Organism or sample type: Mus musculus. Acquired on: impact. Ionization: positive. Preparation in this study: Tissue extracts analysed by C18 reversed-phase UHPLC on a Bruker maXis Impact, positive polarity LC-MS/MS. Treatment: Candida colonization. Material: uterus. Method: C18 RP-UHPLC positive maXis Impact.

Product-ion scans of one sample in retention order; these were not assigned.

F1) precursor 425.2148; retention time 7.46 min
85.029, 100;
123.115, 6;
144.102, 21;
184.072, 7;
351.184, 6;
369.197, 6;
369.299, 24;
387.207, 7;
425.218, 4

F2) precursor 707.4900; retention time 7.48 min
184.073, 100;
185.077, 6;
707.492, 75

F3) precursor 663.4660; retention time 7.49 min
184.072, 36;
185.075, 2;
622.028, 2;
663.466, 100

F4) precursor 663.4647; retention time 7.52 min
184.072, 41;
622.024, 5;
663.466, 100

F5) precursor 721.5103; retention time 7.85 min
184.073, 100;
185.072, 4;
721.507, 85

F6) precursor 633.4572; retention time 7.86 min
158.966, 2;
184.072, 5;
226.951, 1;
567.273, 1;
633.455, 100

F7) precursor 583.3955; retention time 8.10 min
184.074, 10;
184.889, 5;
483.370, 6;
580.353, 7;
583.395, 100

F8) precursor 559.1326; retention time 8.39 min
90.978, 5;
184.073, 7;
225.059, 8;
301.052, 9;
357.066, 7;
559.130, 100

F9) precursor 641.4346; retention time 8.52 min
184.072, 9;
255.235, 7;
283.265, 14;
284.268, 7;
311.296, 9;
639.414, 7;
641.434, 100

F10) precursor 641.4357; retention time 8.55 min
184.073, 10;
283.263, 19;
284.261, 4;
311.294, 6;
639.377, 3;
641.439, 100

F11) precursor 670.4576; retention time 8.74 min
158.959, 6;
184.071, 11;
283.263, 18;
311.295, 12;
312.291, 7;
622.030, 18;
668.620, 8;
670.459, 100

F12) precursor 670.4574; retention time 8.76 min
158.964, 4;
184.073, 12;
283.263, 13;
311.298, 8;
312.297, 5;
495.407, 4;
622.028, 11;
668.616, 8;
670.456, 100

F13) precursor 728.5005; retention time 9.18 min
158.961, 5;
184.072, 30;
320.862, 10;
339.289, 7;
725.487, 4;
725.827, 4;
726.513, 4;
728.500, 100

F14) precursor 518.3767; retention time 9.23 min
305.131, 23;
361.192, 100;
362.196, 21;
363.198, 4;
417.255, 42;
418.259, 11;
451.375, 8;
473.316, 22;
474.325, 8

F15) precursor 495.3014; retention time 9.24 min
90.976, 9;
158.964, 13;
184.070, 5;
184.889, 8;
226.949, 8;
495.300, 100

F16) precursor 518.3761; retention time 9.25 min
85.103, 4;
90.977, 5;
158.964, 6;
249.065, 5;
270.315, 8;
305.130, 23;
306.138, 4;
361.190, 100;
362.194, 30;
417.257, 68;
418.256, 16;
473.322, 33;
474.326, 10

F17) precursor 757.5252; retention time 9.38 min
184.073, 100;
757.521, 22

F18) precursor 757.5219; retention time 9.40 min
184.073, 100;
185.077, 4;
757.523, 17

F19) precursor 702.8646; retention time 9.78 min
90.978, 6;
129.987, 5;
158.963, 24;
184.073, 41;
226.950, 100;
228.962, 5;
294.937, 13;
362.926, 18;
430.913, 4;
575.502, 5

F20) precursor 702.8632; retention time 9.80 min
90.976, 6;
129.988, 5;
158.964, 37;
184.072, 23;
226.950, 100;
227.954, 7;
265.964, 4;
294.939, 8;
313.297, 4;
362.925, 12;
603.540, 5

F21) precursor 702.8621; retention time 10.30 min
90.977, 8;
129.988, 6;
158.963, 24;
226.950, 100;
227.956, 5;
265.964, 6;
362.926, 11;
430.913, 6

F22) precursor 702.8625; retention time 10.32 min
129.987, 6;
158.962, 28;
184.072, 6;
226.951, 100;
227.954, 6;
265.964, 12;
294.939, 7;
362.926, 17;
430.915, 5

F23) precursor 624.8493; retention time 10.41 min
477.989, 4;
540.005, 10;
622.029, 100;
623.032, 18

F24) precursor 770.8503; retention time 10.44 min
158.963, 16;
184.073, 5;
216.924, 7;
226.951, 100;
265.963, 17;
294.938, 8;
362.926, 23;
430.912, 11

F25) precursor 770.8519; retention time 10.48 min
90.977, 6;
158.964, 34;
226.950, 100;
227.950, 4;
265.963, 11;
294.939, 7;
362.926, 23;
430.916, 16

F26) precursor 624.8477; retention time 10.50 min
540.006, 10;
622.029, 100;
623.033, 16

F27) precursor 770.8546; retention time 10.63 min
90.978, 6;
129.986, 5;
158.964, 19;
226.950, 100;
227.954, 5;
265.964, 10;
294.938, 5;
362.926, 18;
430.913, 16

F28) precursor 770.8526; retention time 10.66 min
90.977, 5;
158.963, 14;
226.951, 100;
227.954, 5;
265.963, 12;
294.938, 8;
362.927, 18;
430.911, 11

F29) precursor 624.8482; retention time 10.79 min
226.951, 4;
477.990, 5;
540.005, 10;
622.029, 100;
623.031, 19

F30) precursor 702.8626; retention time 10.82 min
90.978, 8;
129.987, 5;
158.964, 22;
226.951, 100;
265.961, 5;
294.937, 6;
362.925, 10;
430.915, 7

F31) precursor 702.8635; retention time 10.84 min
90.977, 6;
158.963, 27;
226.951, 100;
227.956, 4;
265.960, 9;
294.938, 6;
362.926, 16;
430.915, 4

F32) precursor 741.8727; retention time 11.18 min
90.976, 10;
129.990, 16;
158.962, 20;
184.074, 6;
197.976, 12;
226.952, 100;
243.944, 5;
265.960, 84;
266.967, 6;
336.926, 5;
362.927, 5;
401.940, 10

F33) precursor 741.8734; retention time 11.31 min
90.978, 13;
129.987, 18;
158.964, 17;
197.972, 15;
200.952, 10;
216.919, 12;
226.950, 71;
265.961, 100;
266.965, 12;
336.925, 5;
362.927, 8;
401.937, 13;
430.901, 6;
469.925, 7

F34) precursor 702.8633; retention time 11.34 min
90.977, 8;
158.965, 30;
226.951, 100;
227.955, 5;
265.962, 4;
294.938, 7;
362.924, 17;
430.918, 7;
551.332, 8;
607.392, 4

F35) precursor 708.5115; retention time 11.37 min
129.987, 5;
158.962, 4;
226.951, 12;
265.960, 9;
439.201, 14;
495.267, 64;
496.267, 26;
551.329, 100;
552.336, 31;
553.336, 8;
607.392, 98;
608.395, 41;
609.396, 15;
663.454, 95;
664.457, 46;
665.465, 10

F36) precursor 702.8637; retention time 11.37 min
90.977, 6;
158.963, 32;
226.950, 100;
294.937, 8;
362.928, 13;
430.915, 6;
495.264, 11;
551.333, 8;
607.393, 10;
663.451, 4

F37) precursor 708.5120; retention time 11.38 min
90.978, 4;
129.986, 6;
158.963, 4;
226.951, 16;
265.960, 7;
439.204, 12;
495.266, 70;
496.270, 23;
497.262, 5;
551.328, 99;
552.332, 38;
553.336, 6;
607.321, 5;
607.391, 100;
608.395, 43;
609.402, 10;
663.372, 5;
663.453, 68;
664.458, 36;
665.463, 7

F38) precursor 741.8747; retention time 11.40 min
90.975, 6;
129.986, 13;
158.964, 25;
200.953, 8;
226.951, 66;
227.957, 4;
265.962, 100;
266.964, 5;
294.941, 5;
362.929, 7;
401.938, 7;
430.909, 5;
469.924, 8

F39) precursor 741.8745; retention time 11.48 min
90.977, 6;
129.987, 24;
158.965, 23;
197.972, 12;
198.952, 5;
200.951, 7;
226.951, 95;
243.943, 7;
265.961, 100;
266.962, 6;
294.937, 5;
336.931, 5;
362.924, 14;
401.937, 25

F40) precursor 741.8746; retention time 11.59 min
90.978, 8;
129.988, 22;
158.964, 17;
197.975, 13;
226.949, 80;
265.961, 100;
294.938, 5;
333.946, 4;
336.924, 5;
362.926, 12;
401.933, 14;
430.916, 5
